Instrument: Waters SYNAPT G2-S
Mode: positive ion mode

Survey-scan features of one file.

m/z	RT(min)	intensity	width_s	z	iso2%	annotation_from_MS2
645.482	13.75	4.3e4	18	1	-
785.448	13.75	4.1e4	30	1	19
794.563	13.75	4.0e4	25	1	9
672.417	13.75	3.8e4	25	-	-
816.547	13.75	2.5e4	21	-	-
544.335	13.75	2.1e4	18	-	-
822.558	13.75	1.9e4	69	1	104
745.473	13.75	1.8e4	18	-	-
806.506	13.75	1.6e4	51	1	52
772.583	13.75	1.3e4	48	1	-
772.543	13.75	1.3e4	86	1	-
774.501	13.75	1.3e4	18	-	-
480.379	13.75	1.0e4	18	-	-
830.503	13.75	8.3e3	14	-	-
269.225	13.81	3.4e5	14	-	-	C20H29+
806.624	13.81	1.1e4	51	-	-
175.148	13.81	1.0e4	39	-	-
702.465	13.81	1.0e4	26	-	-
806.762	13.81	8.7e3	26	1	-
806.566	13.90	5.7e6	43	1	15	C46H80NO8P [M+H]+
313.273	13.96	2.8e4	18	-	-
791.526	14.02	2.2e4	16	-	-
339.288	14.02	1.8e4	16	-	-
814.529	14.02	1.5e4	42	-	-
813.500	14.02	8.4e3	16	-	-
538.384	14.11	1.3e5	30	1	5	LPC 19:0, C27H56NO7P [M+H]+
762.503	14.11	7.4e4	17	1	-
510.390	14.11	3.2e4	30	1	-
816.539	14.11	3.0e4	23	1	-
784.485	14.11	2.5e4	17	1	-
621.485	14.11	2.4e4	17	1	-
344.260	14.11	1.2e4	17	-	-
738.504	14.11	8.7e3	17	-	-
678.468	14.17	9.5e3	26	1	-
610.181	14.17	9.3e3	23	-	-
560.366	14.25	7.5e4	26	1	-
576.340	14.25	1.7e4	39	-	-
824.562	14.25	1.3e4	64	1	-
838.519	14.25	1.3e4	26	-	-
501.293	14.25	8.8e3	26	-	-
832.580	14.31	8.7e5	51	1	13	PC 40:7, C48H82NO8P [M+H]+
826.532	14.31	6.0e5	18	1	-
778.533	14.31	3.7e5	25	1	-	PC 36:6, C44H76NO8P [M+H]+
800.517	14.31	1.1e5	18	1	-	C44H76NNaO8P+
848.552	14.31	7.1e4	30	1	-
776.516	14.31	6.9e4	21	1	-
810.502	14.31	4.4e4	18	1	-
795.504	14.31	4.2e4	21	1	14
816.490	14.31	2.3e4	26	1	-
767.459	14.31	2.3e4	21	1	-
647.499	14.31	2.3e4	18	1	-
532.371	14.31	2.2e4	21	1	-
836.609	14.31	1.7e4	47	1	18
798.557	14.31	1.7e4	30	-	-
796.533	14.31	1.5e4	25	-	-
750.502	14.31	1.5e4	18	1	-
685.431	14.31	1.4e4	18	-	-
773.505	14.31	1.3e4	18	-	-
748.523	14.31	1.1e4	16	1	-
487.277	14.31	1.1e4	18	-	-
774.506	14.31	1.1e4	18	-	-
719.460	14.31	1.0e4	18	-	-
822.520	14.31	1.0e4	26	-	-
726.465	14.31	1.0e4	18	-	-
728.519	14.31	9.6e3	42	1	-
700.449	14.31	8.5e3	25	1	-
311.125	14.31	8.4e3	14	-	-
810.595	14.40	3.1e5	55	1	14	PC 38:4, C46H84NO8P [M+H]+
842.506	14.40	1.1e5	35	1	-
792.490	14.40	1.7e4	35	1	-
832.497	14.40	1.5e4	90	1	-
799.557	14.40	1.4e4	39	-	-
844.579	14.40	1.2e4	30	-	-
776.574	14.40	9.1e3	47	1	16
755.535	14.46	9.5e4	17	-	-
754.534	14.46	7.3e4	44	-	-
740.519	14.52	2.2e5	21	1	10
599.501	14.52	9.1e4	21	1	9
762.501	14.52	8.7e4	21	1	-
778.475	14.52	2.9e4	21	1	22
645.464	14.52	1.1e4	12	-	-
766.535	14.60	2.4e5	21	1	12
788.518	14.60	8.3e4	35	1	-
625.516	14.60	7.4e4	21	1	12
804.491	14.60	3.1e4	21	1	24
353.247	14.60	1.6e4	12	-	-
813.611	14.60	1.1e4	64	-	-
805.487	14.60	1.0e4	30	1	-
744.550	14.67	6.2e4	35	1	14	C41H78NO8P [M+H]+
770.565	14.67	4.8e4	30	1	10
385.272	14.67	3.1e4	60	1	-
849.503	14.67	2.6e4	81	-	-
831.493	14.67	2.1e4	99	-	-
774.557	14.67	1.5e4	47	1	-
793.482	14.67	1.2e4	30	-	-
796.546	14.67	1.0e4	22	1	-
808.514	14.67	9.8e3	30	1	-
842.583	14.67	8.7e3	25	-	-
831.568	14.75	4.7e5	39	-	-
738.503	14.75	2.8e4	17	1	-
579.267	14.75	2.8e4	26	1	-
539.274	14.75	1.8e4	26	1	-
279.093	14.75	1.4e4	128	-	-
597.485	14.75	1.3e4	17	-	-
788.605	14.75	1.2e4	125	1	-
521.264	14.75	1.2e4	30	1	-
760.486	14.75	1.2e4	26	-	-
782.507	14.75	1.2e4	51	-	-
595.241	14.75	8.9e3	26	1	-
557.285	14.75	8.7e3	26	1	-
552.400	14.81	7.6e4	39	1	9	LPC 20:0, C28H58NO7P [M+H]+
782.566	14.96	4.6e6	34	1	11
808.581	14.96	8.7e5	39	1	-
804.548	15.02	3.8e6	16	1	-
830.565	15.02	1.0e6	39	-	-
820.522	15.02	8.0e5	30	1	16
846.535	15.02	1.4e5	51	1	-
745.474	15.02	1.2e5	16	1	10
574.382	15.02	4.0e4	34	1	-
434.234	15.02	3.7e4	21	1	-
761.448	15.02	3.1e4	34	1	14
771.489	15.02	2.2e4	16	-	-
621.483	15.02	2.1e4	16	1	-
812.537	15.02	2.0e4	35	1	-
790.557	15.02	1.9e4	51	-	-
456.216	15.02	1.8e4	21	1	-
478.198	15.02	1.3e4	16	-	-
723.489	15.02	1.2e4	30	1	-
309.220	15.02	8.8e3	26	1	-
663.451	15.10	2.1e6	18	1	9	Tris(2,4-di-tert-butylphenyl)phosphate, C42H63O4P [M+H]+
607.389	15.10	3.0e5	18	1	8
685.433	15.10	2.2e5	18	1	10
701.406	15.10	1.7e5	18	1	14
495.264	15.10	1.2e5	18	1	6
551.326	15.10	9.6e4	18	1	-
439.202	15.10	5.2e4	18	-	-
383.139	15.10	2.7e4	18	-	-
327.077	15.10	2.5e4	18	-	-
814.550	15.10	1.2e4	46	-	-
760.582	15.17	4.3e5	42	1	10	PC 34:1, C42H82NO8P [M+H]+
738.502	15.17	5.7e4	26	1	-
764.518	15.17	4.4e4	39	1	-
597.485	15.17	2.1e4	18	1	-
786.502	15.17	1.5e4	39	-	-
776.459	15.17	8.4e3	30	1	31
578.412	15.25	2.8e4	18	-	-
623.500	15.25	1.9e4	51	-	-
714.504	15.25	1.1e4	21	-	-
473.264	15.25	9.8e3	26	1	-
769.544	15.31	1.1e5	17	-	-
792.553	15.31	7.3e4	21	1	12
791.556	15.31	6.7e4	17	-	-
820.578	15.31	2.4e4	51	1	-
337.273	15.31	1.4e4	51	1	-
531.267	15.31	1.3e4	30	1	-
807.569	15.39	2.9e5	26	-	-
716.519	15.39	4.6e4	16	1	-
742.533	15.39	3.1e4	16	1	-
575.501	15.39	2.6e4	21	1	14
818.565	15.39	2.5e4	26	1	-
814.535	15.39	1.8e4	21	1	-
601.516	15.39	1.5e4	16	1	-
840.565	15.39	1.5e4	42	1	61
838.551	15.39	1.0e4	81	-	-
754.475	15.39	9.6e3	16	-	-
828.547	15.46	1.7e5	25	1	-	C46H80NO8P [M+Na]+
844.522	15.46	1.5e5	25	1	-
798.537	15.46	7.9e4	51	1	17
681.238	15.46	2.8e4	17	1	-
830.504	15.46	1.1e4	30	-	-
780.550	15.52	7.1e5	39	1	-	PC 36:5, C44H78NO8P [M+H]+
643.282	15.52	3.0e5	21	1	-
623.313	15.52	2.3e5	16	1	5
818.506	15.52	2.2e5	16	1	-
802.532	15.52	2.2e5	26	1	-
603.290	15.52	2.1e5	26	1	14
732.550	15.52	1.3e5	21	1	14
645.295	15.52	1.2e5	16	1	-
659.255	15.52	7.0e4	21	1	-
730.534	15.52	5.6e4	21	1	-
665.264	15.52	5.3e4	21	1	-
639.288	15.52	4.9e4	12	1	11
661.267	15.52	4.5e4	21	1	-
770.504	15.52	4.1e4	21	1	23
617.264	15.52	2.9e4	21	-	-
824.551	15.52	2.1e4	21	1	-
269.226	15.52	2.0e4	26	1	-
768.490	15.52	1.8e4	21	1	-
667.279	15.52	1.8e4	16	-	-
363.287	15.52	1.7e4	21	1	-
633.238	15.52	1.6e4	12	-	-
619.282	15.52	1.5e4	16	1	-
317.062	15.52	9.5e3	21	-	-
743.459	15.52	9.5e3	30	1	-
759.433	15.52	8.6e3	21	1	-
758.565	15.60	3.3e5	17	1	-	C42H81NO8P+
756.549	15.60	1.9e5	17	1	-
341.304	15.60	1.8e5	21	1	3
313.273	15.60	1.7e5	17	1	-
595.282	15.60	1.3e5	17	1	5
